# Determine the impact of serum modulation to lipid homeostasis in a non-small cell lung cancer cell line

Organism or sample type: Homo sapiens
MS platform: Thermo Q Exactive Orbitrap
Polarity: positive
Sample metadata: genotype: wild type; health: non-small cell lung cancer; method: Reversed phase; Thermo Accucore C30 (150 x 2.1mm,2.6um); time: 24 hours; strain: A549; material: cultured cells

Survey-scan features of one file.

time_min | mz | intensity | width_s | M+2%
28.80 | 704.210 | 1.5e5 | 191 | -
28.81 | 990.941 | 3.0e5 | 8 | 38
28.81 | 369.351 | 2.2e5 | 9 | -
28.81 | 1018.032 | 1.8e5 | 9 | 98
28.81 | 1026.058 | 1.7e5 | 10 | 94
28.81 | 999.973 | 1.7e5 | 8 | 102
28.81 | 1022.045 | 1.7e5 | 8 | 108
28.82 | 555.176 | 3.0e5 | 903 | -
28.82 | 1003.985 | 1.8e5 | 9 | -
28.82 | 994.955 | 1.2e5 | 9 | -
28.83 | 724.696 | 1.4e5 | 8 | 103
28.86 | 776.727 | 1.4e5 | 9 | -
28.89 | 574.558 | 2.3e5 | 485 | -
28.92 | 979.977 | 1.1e5 | 7 | -
28.93 | 994.023 | 1.1e5 | 7 | 108
28.93 | 992.016 | 1.1e5 | 9 | -
28.94 | 964.926 | 2.1e5 | 9 | -
28.98 | 1100.274 | 1.2e5 | 517 | -
28.99 | 285.184 | 2.3e5 | 587 | -
29.02 | 836.842 | 1.1e5 | 11 | -
29.14 | 524.270 | 8.5e5 | 981 | -
29.14 | 297.082 | 6.3e5 | 911 | -
29.14 | 480.157 | 4.2e5 | 922 | -
29.14 | 223.096 | 1.9e5 | 657 | -
29.41 | 439.396 | 1.2e5 | 516 | -
29.44 | 339.345 | 6.8e5 | 558 | -
29.45 | 303.143 | 3.3e5 | 935 | -
29.45 | 355.368 | 1.4e5 | 516 | -
29.47 | 463.130 | 2.8e5 | 928 | -
29.49 | 399.250 | 1.3e5 | 827 | -
29.55 | 292.133 | 1.7e5 | 534 | -
29.55 | 752.821 | 1.3e5 | 31 | -
29.56 | 301.179 | 1.3e5 | 369 | -
29.60 | 518.496 | 1.9e5 | 463 | -
29.60 | 778.743 | 1.3e5 | 8 | -
29.65 | 1040.044 | 1.3e5 | 16 | 70
29.66 | 417.228 | 4.8e5 | 932 | -
29.71 | 546.528 | 3.1e5 | 479 | -
29.71 | 991.050 | 1.4e5 | 290 | -
29.71 | 994.069 | 1.3e5 | 137 | -
